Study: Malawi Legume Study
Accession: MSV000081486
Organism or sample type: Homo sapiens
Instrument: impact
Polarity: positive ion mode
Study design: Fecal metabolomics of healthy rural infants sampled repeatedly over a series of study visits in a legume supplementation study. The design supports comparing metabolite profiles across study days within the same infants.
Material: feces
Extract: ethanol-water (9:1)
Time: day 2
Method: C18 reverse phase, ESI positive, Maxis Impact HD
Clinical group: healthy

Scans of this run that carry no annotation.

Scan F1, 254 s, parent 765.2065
|Product m/z|RA (%)|
|---:|---:|
|80.055|10|
|87.044|16|
|89.062|100|
|102.067|11|
|124.084|25|
|133.087|69|
|146.098|18|
|168.112|28|
|175.096|15|
|177.117|68|
|190.125|16|
|199.126|10|
|221.144|25|
|235.117|11|
|243.153|22|
|264.158|9|
|265.166|13|
|309.203|17|
|329.890|10|
|339.120|10|
|496.496|10|
|741.153|10|

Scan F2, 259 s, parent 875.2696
|Product m/z|RA (%)|
|---:|---:|
|89.060|80|
|102.066|35|
|117.093|23|
|124.082|63|
|133.086|100|
|146.095|22|
|155.104|21|
|161.115|23|
|168.108|30|
|175.096|27|
|177.112|50|
|190.122|19|
|199.124|31|
|207.059|17|
|221.138|79|
|234.143|23|
|239.157|17|
|243.156|30|
|309.189|16|
|397.239|18|
|597.279|16|
|873.751|18|

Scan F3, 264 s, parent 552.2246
|Product m/z|RA (%)|
|---:|---:|
|80.055|9|
|87.045|5|
|89.060|22|
|102.069|11|
|124.081|13|
|133.086|30|
|146.094|14|
|177.114|15|
|188.101|7|
|190.123|7|
|395.225|32|
|396.225|6|
|413.234|58|
|414.237|14|
|431.241|31|
|432.249|6|
|493.187|27|
|511.201|40|
|512.199|9|
|529.209|100|
|530.210|23|
|531.209|9|

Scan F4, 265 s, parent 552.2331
|Product m/z|RA (%)|
|---:|---:|
|89.061|11|
|102.070|5|
|124.083|6|
|133.088|16|
|177.115|6|
|395.226|14|
|413.239|40|
|414.240|8|
|431.249|17|
|449.257|5|
|493.195|16|
|494.199|5|
|511.205|30|
|512.210|7|
|529.216|100|
|530.219|17|
|531.215|8|

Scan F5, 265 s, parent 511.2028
|Product m/z|RA (%)|
|---:|---:|
|80.053|13|
|102.070|29|
|111.075|11|
|126.054|10|
|133.088|15|
|163.157|12|
|168.106|11|
|175.148|15|
|177.127|11|
|210.891|10|
|221.142|16|
|249.117|10|
|357.278|100|
|358.277|20|
|383.201|11|
|395.210|11|
|413.234|31|
|431.259|19|
|432.243|11|
|493.198|13|
|494.187|13|
|508.992|15|

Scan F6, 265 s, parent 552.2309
|Product m/z|RA (%)|
|---:|---:|
|89.061|8|
|133.088|10|
|395.225|12|
|413.237|33|
|414.240|8|
|431.248|13|
|432.250|5|
|493.196|17|
|511.205|25|
|512.207|8|
|529.215|100|
|530.218|29|
|531.219|10|
|552.234|5|

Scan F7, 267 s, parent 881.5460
|Product m/z|RA (%)|
|---:|---:|
|135.116|5|
|147.120|4|
|199.152|5|
|337.255|14|
|355.264|90|
|356.267|19|
|373.230|6|
|373.276|100|
|374.279|20|
|375.282|6|
|391.285|15|
|392.294|5|
|409.297|57|
|410.298|18|
|411.305|5|

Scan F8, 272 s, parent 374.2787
|Product m/z|RA (%)|
|---:|---:|
|133.103|4|
|145.103|8|
|147.118|6|
|159.119|7|
|161.135|4|
|185.135|5|
|199.151|6|
|213.164|7|
|239.182|7|
|245.154|7|
|247.173|7|
|254.204|6|
|261.186|5|
|337.253|8|
|355.265|100|
|356.269|34|
|374.279|21|

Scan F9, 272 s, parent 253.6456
|Product m/z|RA (%)|
|---:|---:|
|123.979|10|
|129.072|14|
|142.046|10|
|159.117|15|
|167.087|10|
|170.083|9|
|171.070|10|
|171.123|10|
|177.082|10|
|192.100|9|
|193.036|12|
|197.109|17|
|213.077|10|
|214.146|11|
|215.121|16|
|216.126|11|
|224.124|67|
|226.124|9|
|233.133|40|
|234.145|12|
|242.138|100|
|251.143|20|

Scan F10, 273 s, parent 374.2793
|Product m/z|RA (%)|
|---:|---:|
|145.103|6|
|159.119|6|
|185.135|4|
|199.150|6|
|213.166|7|
|227.181|5|
|239.181|10|
|245.156|8|
|254.205|7|
|337.255|6|
|355.265|100|
|356.269|28|
|374.279|8|

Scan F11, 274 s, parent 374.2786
|Product m/z|RA (%)|
|---:|---:|
|145.103|5|
|159.118|6|
|199.150|5|
|213.166|6|
|239.182|9|
|245.156|7|
|254.205|6|
|273.187|4|
|337.255|6|
|355.265|100|
|356.268|27|
|374.280|9|

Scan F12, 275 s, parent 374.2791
|Product m/z|RA (%)|
|---:|---:|
|145.103|6|
|159.119|6|
|199.151|5|
|213.166|6|
|227.181|5|
|239.181|10|
|245.157|7|
|254.205|6|
|337.255|6|
|355.265|100|
|356.268|29|
|357.272|4|
|374.280|9|

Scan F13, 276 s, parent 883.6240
|Product m/z|RA (%)|
|---:|---:|
|355.259|19|
|373.277|4|
|374.276|5|
|382.314|4|
|431.274|16|
|432.272|11|
|465.249|4|
|473.325|8|
|475.340|100|
|476.349|35|
|477.338|7|
|724.828|5|
|855.516|6|
|883.619|17|

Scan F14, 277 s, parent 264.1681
|Product m/z|RA (%)|
|---:|---:|
|83.089|8|
|133.922|6|
|149.908|6|
|159.038|7|
|177.087|7|
|191.107|6|
|194.113|6|
|215.127|11|
|215.227|7|
|217.973|7|
|224.128|71|
|224.260|7|
|225.170|6|
|227.142|7|
|233.133|100|
|237.155|18|
|242.137|86|
|243.137|9|
|246.148|8|
|248.161|7|
|254.150|8|
|264.166|7|

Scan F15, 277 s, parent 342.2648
|Product m/z|RA (%)|
|---:|---:|
|85.030|76|
|109.101|4|
|123.038|3|
|123.082|3|
|138.114|4|
|160.120|5|
|162.115|4|
|183.176|6|
|210.135|4|
|240.191|7|
|240.234|64|
|240.275|5|
|241.240|9|
|244.115|4|
|253.054|5|
|283.194|6|
|298.058|5|
|325.249|4|
|326.152|5|
|340.221|4|
|340.253|5|
|342.268|100|

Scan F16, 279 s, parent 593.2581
|Product m/z|RA (%)|
|---:|---:|
|117.094|18|
|140.072|22|
|177.115|16|
|278.064|11|
|323.034|10|
|343.163|14|
|365.322|23|
|371.216|12|
|383.327|16|
|409.219|11|
|419.672|11|
|509.160|12|
|529.221|11|
|532.092|12|
|553.192|10|
|555.232|10|
|555.268|65|
|556.258|15|
|559.354|12|
|573.273|100|
|591.311|14|
|591.362|12|

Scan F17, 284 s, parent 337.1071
|Product m/z|RA (%)|
|---:|---:|
|121.107|6|
|131.001|4|
|146.919|5|
|159.029|5|
|174.951|8|
|179.883|5|
|227.067|5|
|239.186|7|
|255.084|8|
|258.160|6|
|267.701|5|
|274.054|5|
|276.891|4|
|312.991|6|
|326.660|6|
|331.188|8|
|332.226|4|
|333.116|8|
|335.216|12|
|337.107|100|

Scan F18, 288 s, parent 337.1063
|Product m/z|RA (%)|
|---:|---:|
|81.075|7|
|118.003|7|
|141.001|6|
|148.903|7|
|149.015|6|
|154.936|8|
|185.048|11|
|202.978|9|
|241.204|6|
|273.115|8|
|273.920|7|
|279.130|7|
|291.746|8|
|292.922|8|
|294.241|6|
|297.142|8|
|299.967|6|
|312.138|7|
|314.928|7|
|329.189|12|
|331.346|7|
|337.106|100|

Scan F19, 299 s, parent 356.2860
|Product m/z|RA (%)|
|---:|---:|
|85.030|40|
|120.086|8|
|135.116|6|
|144.104|8|
|157.048|7|
|159.057|12|
|175.148|7|
|177.167|13|
|212.113|8|
|238.949|8|
|247.167|8|
|261.186|8|
|283.052|7|
|285.847|14|
|289.159|9|
|295.014|7|
|297.207|7|
|308.053|8|
|314.884|8|
|332.324|11|
|337.225|7|
|356.282|100|

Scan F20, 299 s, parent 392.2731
|Product m/z|RA (%)|
|---:|---:|
|79.056|12|
|85.030|100|
|91.054|12|
|93.073|15|
|109.106|14|
|110.105|12|
|118.000|11|
|121.103|13|
|123.118|16|
|134.106|15|
|144.107|38|
|145.127|13|
|147.108|13|
|157.051|15|
|177.943|13|
|260.837|15|
|272.929|13|
|301.926|12|
|314.130|15|
|336.049|15|
|390.261|36|
|390.318|15|

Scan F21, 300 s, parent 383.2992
|Product m/z|RA (%)|
|---:|---:|
|85.028|100|
|86.031|37|
|95.084|52|
|97.030|72|
|109.102|39|
|118.000|41|
|123.117|67|
|133.104|69|
|146.066|37|
|196.918|36|
|204.933|36|
|216.953|45|
|232.933|36|
|242.144|43|
|245.164|48|
|253.125|36|
|299.141|57|
|300.153|79|
|325.177|39|
|341.163|59|
|349.193|40|
|365.322|61|

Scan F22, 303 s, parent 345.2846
|Product m/z|RA (%)|
|---:|---:|
|85.030|100|
|86.034|11|
|123.056|19|
|123.123|5|
|183.177|8|
|285.205|26|
|286.222|4|
|329.230|5|
|343.270|5|
|345.285|55|

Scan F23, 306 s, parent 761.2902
|Product m/z|RA (%)|
|---:|---:|
|225.103|5|
|241.135|11|
|271.145|4|
|299.142|86|
|300.145|17|
|475.171|100|
|476.175|27|
|761.292|8|

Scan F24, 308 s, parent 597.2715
|Product m/z|RA (%)|
|---:|---:|
|96.061|12|
|124.084|13|
|137.068|13|
|142.925|10|
|159.022|11|
|162.055|33|
|199.131|13|
|227.056|12|
|238.117|11|
|269.125|16|
|297.124|43|
|309.127|12|
|309.928|11|
|311.142|34|
|316.160|12|
|347.032|12|
|347.330|15|
|385.277|10|
|419.281|11|
|468.218|15|
|520.221|11|
|597.269|100|

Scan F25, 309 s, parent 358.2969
|Product m/z|RA (%)|
|---:|---:|
|85.031|38|
|99.111|6|
|121.098|6|
|144.112|13|
|146.080|7|
|163.076|6|
|173.120|7|
|197.102|7|
|229.169|7|
|235.179|11|
|247.178|9|
|261.102|7|
|293.143|12|
|295.911|7|
|299.220|15|
|309.149|11|
|314.029|8|
|315.047|8|
|329.165|8|
|346.038|7|
|356.283|10|
|358.301|100|

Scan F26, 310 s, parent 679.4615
|Product m/z|RA (%)|
|---:|---:|
|99.993|2|
|113.968|2|
|120.092|2|
|146.094|3|
|184.070|2|
|205.087|2|
|243.158|2|
|296.819|2|
|306.113|2|
|339.066|2|
|413.040|2|
|440.234|2|
|484.154|2|
|502.363|2|
|523.314|2|
|537.498|4|
|583.004|2|
|588.894|2|
|604.035|2|
|652.809|3|
|668.029|2|
|679.461|100|

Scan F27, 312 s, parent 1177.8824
|Product m/z|RA (%)|
|---:|---:|
|357.280|100|
|358.283|26|
|375.290|10|
|785.591|30|
|786.595|16|
|787.600|4|

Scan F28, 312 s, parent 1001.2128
|Product m/z|RA (%)|
|---:|---:|
|357.280|100|
|358.284|25|
|359.285|6|
|415.283|51|
|416.287|13|
|431.246|14|
|433.294|10|
|449.258|43|
|450.264|12|
|467.264|9|
|611.432|23|
|611.931|13|
|787.055|9|
|787.520|11|
|795.563|14|
|796.063|12|
|796.567|8|
|804.571|19|
|805.067|21|
|805.535|15|
|806.534|11|
|841.551|12|

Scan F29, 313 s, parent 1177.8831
|Product m/z|RA (%)|
|---:|---:|
|357.281|100|
|358.284|24|
|375.292|10|
|785.592|30|
|786.596|13|

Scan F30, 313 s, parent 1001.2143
|Product m/z|RA (%)|
|---:|---:|
|357.280|100|
|358.286|20|
|413.237|8|
|415.282|38|
|416.287|8|
|431.243|13|
|433.291|6|
|449.261|39|
|450.259|10|
|467.271|10|
|611.431|11|
|611.936|10|
|787.054|7|
|787.511|6|
|795.566|8|
|796.076|7|
|804.567|15|
|805.064|13|
|805.531|12|
|806.053|5|
|806.532|9|
|841.547|10|

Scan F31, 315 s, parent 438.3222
|Product m/z|RA (%)|
|---:|---:|
|81.073|5|
|85.028|9|
|95.083|12|
|111.044|7|
|120.080|5|
|121.102|9|
|144.106|9|
|181.068|6|
|213.157|5|
|215.077|5|
|287.154|5|
|309.041|5|
|353.143|7|
|356.258|7|
|365.326|5|
|369.256|5|
|374.029|6|
|379.247|7|
|396.193|5|
|401.341|7|
|436.305|12|
|438.327|100|

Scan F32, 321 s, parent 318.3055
|Product m/z|RA (%)|
|---:|---:|
|81.072|10|
|95.087|8|
|111.083|7|
|112.995|7|
|121.103|7|
|125.137|9|
|134.115|10|
|137.138|8|
|141.129|10|
|159.008|13|
|168.907|7|
|209.001|7|
|220.037|9|
|264.270|13|
|265.277|9|
|273.171|9|
|279.020|11|
|282.279|22|
|300.290|23|
|306.863|10|
|315.062|11|
|318.304|100|

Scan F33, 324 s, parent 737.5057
|Product m/z|RA (%)|
|---:|---:|
|184.088|12|
|386.372|8|
|404.081|11|
|417.210|7|
|467.179|9|
|493.024|8|
|499.059|8|
|503.317|11|
|516.429|8|
|567.836|8|
|577.955|8|
|587.673|11|
|595.744|15|
|672.919|8|
|677.891|15|
|689.975|8|
|695.623|11|
|719.542|9|
|728.027|8|
|734.558|10|
|734.810|8|
|737.510|100|

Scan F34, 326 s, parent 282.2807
|Product m/z|RA (%)|
|---:|---:|
|85.025|10|
|93.072|9|
|97.067|13|
|98.071|8|
|100.078|8|
|125.098|12|
|128.990|10|
|137.094|10|
|137.135|6|
|152.903|11|
|162.025|7|
|166.072|10|
|181.194|11|
|190.931|7|
|201.003|7|
|205.192|8|
|207.927|8|
|210.935|11|
|252.267|11|
|259.277|9|
|264.278|11|
|282.283|100|

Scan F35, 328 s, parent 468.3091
|Product m/z|RA (%)|
|---:|---:|
|84.082|16|
|85.100|18|
|104.110|29|
|125.003|11|
|137.001|16|
|163.014|14|
|184.077|100|
|200.955|16|
|212.942|13|
|239.112|12|
|285.229|11|
|285.252|12|
|342.868|17|
|357.020|14|
|357.863|15|
|385.339|11|
|399.221|14|
|422.666|13|
|424.004|20|
|429.134|17|
|452.272|14|
|465.339|15|

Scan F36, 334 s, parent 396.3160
|Product m/z|RA (%)|
|---:|---:|
|83.088|4|
|85.030|26|
|95.083|2|
|111.118|5|
|144.106|7|
|165.831|2|
|181.131|3|
|215.173|3|
|228.145|5|
|235.207|4|
|248.960|3|
|264.254|3|
|337.114|3|
|337.196|3|
|339.220|3|
|341.119|3|
|353.240|3|
|357.158|4|
|360.996|3|
|394.295|12|
|394.788|2|
|396.312|100|

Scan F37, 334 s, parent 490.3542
|Product m/z|RA (%)|
|---:|---:|
|85.034|7|
|109.104|5|
|123.118|4|
|147.116|4|
|159.118|4|
|203.052|4|
|216.068|4|
|243.051|4|
|291.086|4|
|326.075|4|
|361.323|6|
|393.147|4|
|395.162|5|
|412.082|4|
|418.910|5|
|419.173|6|
|433.094|4|
|437.186|11|
|443.214|4|
|470.818|6|
|487.299|6|
|490.354|100|

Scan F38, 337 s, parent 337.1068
|Product m/z|RA (%)|
|---:|---:|
|158.963|7|
|162.065|8|
|165.054|6|
|172.092|8|
|204.032|5|
|212.199|5|
|226.013|6|
|232.099|5|
|273.703|11|
|277.086|6|
|279.915|8|
|288.201|6|
|291.855|8|
|303.788|6|
|305.100|8|
|313.199|7|
|314.938|6|
|318.080|5|
|332.153|5|
|333.227|8|
|335.188|6|
|337.106|100|

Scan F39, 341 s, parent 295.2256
|Product m/z|RA (%)|
|---:|---:|
|80.058|8|
|85.029|8|
|91.056|9|
|92.059|9|
|105.071|14|
|119.091|7|
|121.108|11|
|122.029|9|
|136.926|11|
|145.065|9|
|145.102|15|
|159.015|7|
|162.114|8|
|220.211|8|
|225.276|8|
|232.127|7|
|237.223|8|
|249.007|7|
|254.151|7|
|255.321|7|
|284.179|9|
|295.224|100|

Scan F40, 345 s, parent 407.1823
|Product m/z|RA (%)|
|---:|---:|
|84.084|5|
|117.998|7|
|136.005|6|
|143.992|5|
|162.108|5|
|177.116|5|
|191.118|5|
|222.937|5|
|246.999|7|
|247.082|7|
|258.148|7|
|263.965|6|
|285.278|7|
|287.133|7|
|293.942|8|
|293.984|7|
|351.181|6|
|356.122|5|
|362.141|8|
|371.138|8|
|405.223|6|
|407.185|100|

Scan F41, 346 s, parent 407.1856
|Product m/z|RA (%)|
|---:|---:|
|84.079|5|
|85.068|4|
|116.971|6|
|149.070|5|
|168.990|6|
|184.072|10|
|245.926|4|
|246.220|4|
|246.984|4|
|265.007|4|
|292.951|4|
|302.893|4|
|307.938|4|
|309.776|5|
|320.913|4|
|323.241|4|
|362.896|3|
|363.223|3|
|365.153|4|
|368.149|4|
|374.063|7|
|407.183|100|

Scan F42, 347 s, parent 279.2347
|Product m/z|RA (%)|
|---:|---:|
|81.072|9|
|95.090|12|
|96.093|9|
|109.103|13|
|113.056|8|
|120.081|8|
|121.103|8|
|123.120|10|
|135.118|12|
|151.148|18|
|161.011|10|
|165.166|8|
|173.139|7|
|177.166|10|
|179.152|8|
|181.104|7|
|191.123|9|
|209.155|9|
|223.162|7|
|252.929|8|
|268.151|8|
|279.233|100|

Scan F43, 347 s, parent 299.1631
|Product m/z|RA (%)|
|---:|---:|
|79.059|8|
|85.102|13|
|145.071|10|
|152.895|10|
|155.061|11|
|163.157|6|
|167.007|10|
|168.861|7|
|171.091|8|
|198.018|8|
|207.175|7|
|225.114|9|
|235.241|8|
|253.251|8|
|254.937|8|
|255.210|7|
|256.170|6|
|276.073|13|
|279.902|9|
|282.286|10|
|284.304|8|
|299.160|100|

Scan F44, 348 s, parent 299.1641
|Product m/z|RA (%)|
|---:|---:|
|81.068|3|
|99.083|4|
|109.108|3|
|111.116|4|
|123.119|3|
|189.114|5|
|195.144|4|
|209.170|4|
|210.035|3|
|221.208|5|
|224.948|5|
|239.228|4|
|247.051|3|
|257.257|3|
|271.000|4|
|282.279|10|
|283.286|5|
|284.303|4|
|295.081|3|
|297.028|3|
|297.064|3|
|299.163|100|

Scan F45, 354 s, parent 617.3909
|Product m/z|RA (%)|
|---:|---:|
|113.037|29|
|149.062|30|
|172.942|33|
|176.954|26|
|182.969|35|
|190.977|42|
|233.212|26|
|243.935|32|
|245.937|57|
|246.924|83|
|267.943|55|
|272.940|32|
|287.946|31|
|311.951|41|
|312.929|27|
|331.953|44|
|393.971|59|
|413.976|64|
|539.996|100|
|558.011|58|
|590.809|39|
|617.391|77|

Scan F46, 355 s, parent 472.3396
|Product m/z|RA (%)|
|---:|---:|
|82.949|7|
|122.989|9|
|123.029|11|
|137.135|7|
|149.135|8|
|161.099|9|
|169.106|8|
|173.101|8|
|177.115|9|
|181.131|10|
|299.259|7|
|348.033|13|
|385.664|8|
|433.248|9|
|435.114|7|
|445.165|9|
|454.024|7|
|454.096|9|
|469.233|10|
|469.368|7|
|470.308|14|
|472.345|100|

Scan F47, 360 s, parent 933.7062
|Product m/z|RA (%)|
|---:|---:|
|261.103|8|
|319.196|11|
|337.207|51|
|338.209|14|
|343.225|4|
|355.217|100|
|356.220|20|
|373.228|8|
|635.457|91|
|636.459|35|
|637.459|11|

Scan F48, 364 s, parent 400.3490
|Product m/z|RA (%)|
|---:|---:|
|85.030|24|
|86.031|5|
|100.012|5|
|122.109|5|
|127.007|5|
|139.893|5|
|149.135|7|
|163.145|4|
|242.027|6|
|366.000|4|
|366.762|6|
|379.112|5|
|391.218|5|
|398.280|7|
|398.329|100|

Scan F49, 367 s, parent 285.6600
|Product m/z|RA (%)|
|---:|---:|
|95.087|59|
|111.113|57|
|136.930|57|
|137.003|39|
|149.014|41|
|154.943|57|
|155.046|59|
|156.040|96|
|158.122|69|
|167.047|78|
|180.951|61|
|181.964|49|
|184.079|100|
|224.928|43|
|228.984|55|
|240.099|73|
|251.791|65|
|267.849|71|
|269.135|53|
|273.014|73|
|273.142|45|
|277.160|90|

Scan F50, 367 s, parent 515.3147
|Product m/z|RA (%)|
|---:|---:|
|86.098|13|
|104.109|65|
|105.114|8|
|146.984|18|
|198.969|6|
|216.980|6|
|313.276|24|
|314.279|6|
|459.250|100|
|460.251|18|
|478.334|14|
|515.315|66|

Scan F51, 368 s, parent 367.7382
|Product m/z|RA (%)|
|---:|---:|
|85.103|18|
|104.112|25|
|112.993|16|
|136.929|11|
|184.074|51|
|216.978|15|
|240.104|10|
|244.028|15|
|257.144|25|
|267.793|10|
|268.153|18|
|275.156|100|
|276.882|11|
|277.155|99|
|278.159|24|
|283.230|15|
|286.162|71|
|293.162|12|
|297.165|34|
|298.172|17|
|313.207|10|
|331.213|11|

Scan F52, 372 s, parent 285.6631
|Product m/z|RA (%)|
|---:|---:|
|87.100|52|
|118.922|37|
|122.068|37|
|136.935|72|
|139.033|38|
|154.943|97|
|156.062|37|
|162.947|39|
|167.049|38|
|175.115|62|
|177.099|49|
|184.075|100|
|198.967|87|
|208.168|38|
|228.985|58|
|233.038|38|
|251.238|38|
|254.994|55|
|268.960|46|
|273.000|46|
|276.849|62|
|277.165|75|

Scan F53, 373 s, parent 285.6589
|Product m/z|RA (%)|
|---:|---:|
|104.106|100|
|112.992|35|
|121.106|36|
|131.001|27|
|151.067|55|
|172.953|31|
|180.959|27|
|184.069|45|
|185.072|27|
|198.947|35|
|203.105|25|
|214.941|45|
|224.199|33|
|226.130|40|
|228.957|35|
|228.984|52|
|258.035|32|
|261.019|32|
|266.277|32|
|268.087|57|
|275.111|35|
|276.896|44|

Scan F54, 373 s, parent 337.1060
|Product m/z|RA (%)|
|---:|---:|
|111.002|3|
|130.078|3|
|133.086|5|
|197.131|5|
|216.984|4|
|224.036|4|
|282.285|4|
|289.167|6|
|290.980|7|
|294.145|5|
|302.201|5|
|313.222|4|
|316.046|7|
|316.753|11|
|317.142|5|
|319.195|6|
|334.301|5|
|335.221|4|
|337.103|100|

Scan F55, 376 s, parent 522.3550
|Product m/z|RA (%)|
|---:|---:|
|104.105|24|
|121.028|6|
|177.161|8|
|184.076|65|
|251.004|9|
|260.050|8|
|313.276|14|
|338.296|7|
|340.300|8|
|341.311|15|
|364.692|7|
|460.261|20|
|478.066|8|
|496.334|9|
|501.291|7|
|503.057|7|
|508.298|10|
|519.226|12|
|519.263|10|
|519.327|21|
|520.329|36|
|522.361|100|

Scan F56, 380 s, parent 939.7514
|Product m/z|RA (%)|
|---:|---:|
|321.212|10|
|339.223|45|
|340.226|10|
|345.239|11|
|357.233|48|
|358.236|10|
|375.243|21|
|376.246|5|
|639.488|100|
|640.491|38|
|641.494|8|

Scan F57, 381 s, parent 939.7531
|Product m/z|RA (%)|
|---:|---:|
|321.211|7|
|339.223|38|
|340.226|8|
|345.238|10|
|357.233|46|
|358.236|8|
|375.243|20|
|639.488|100|
|640.491|42|
|641.494|9|

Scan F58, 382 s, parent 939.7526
|Product m/z|RA (%)|
|---:|---:|
|321.212|9|
|339.222|37|
|340.227|8|
|345.238|8|
|357.232|44|
|358.235|7|
|375.242|18|
|376.246|5|
|639.488|100|
|640.490|41|
|641.493|8|

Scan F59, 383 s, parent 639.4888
|Product m/z|RA (%)|
|---:|---:|
|163.014|4|
|207.101|4|
|277.225|4|
|281.163|6|
|308.175|4|
|319.126|4|
|321.210|23|
|322.212|7|
|337.104|5|
|337.245|7|
|339.223|88|
|340.228|8|
|343.215|6|
|355.209|4|
|357.233|73|
|358.238|12|
|375.247|35|
|376.243|4|
|606.960|4|
|639.489|100|

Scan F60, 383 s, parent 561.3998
|Product m/z|RA (%)|
|---:|---:|
|126.028|6|
|136.928|7|
|140.070|8|
|167.987|5|
|173.132|7|
|255.015|5|
|298.277|5|
|299.016|5|
|340.224|13|
|357.214|4|
|384.219|5|
|393.221|5|
|406.063|6|
|410.297|5|
|421.208|5|
|436.850|5|
|475.037|6|
|475.207|5|
|489.179|5|
|515.650|5|
|558.837|5|
|561.400|100|

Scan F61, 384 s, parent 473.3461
|Product m/z|RA (%)|
|---:|---:|
|109.102|3|
|138.112|4|
|141.169|3|
|154.941|3|
|172.944|3|
|175.136|3|
|184.078|4|
|291.215|4|
|294.215|3|
|301.083|3|
|338.836|3|
|345.250|5|
|357.237|4|
|362.012|4|
|398.278|5|
|413.113|3|
|432.016|3|
|435.746|3|
|463.788|4|
|470.390|4|
|471.190|3|
|473.347|100|

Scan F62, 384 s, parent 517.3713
|Product m/z|RA (%)|
|---:|---:|
|85.029|7|
|86.100|14|
|104.110|28|
|105.112|7|
|125.002|6|
|131.083|6|
|133.105|6|
|146.980|12|
|184.076|67|
|253.096|9|
|258.116|7|
|313.274|19|
|331.094|6|
|339.219|6|
|391.149|7|
|438.856|6|
|446.139|8|
|459.246|36|
|463.263|7|
|472.661|8|
|478.829|8|
|517.374|100|

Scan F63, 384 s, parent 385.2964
|Product m/z|RA (%)|
|---:|---:|
|82.948|5|
|84.086|5|
|88.047|4|
|97.064|4|
|105.074|4|
|123.120|5|
|151.147|4|
|154.921|5|
|175.148|4|
|207.014|4|
|207.141|5|
|223.178|4|
|242.026|4|
|250.955|4|
|277.224|4|
|326.981|4|
|336.334|5|
|339.218|4|
|357.226|10|
|373.235|5|
|375.262|6|
|385.295|100|
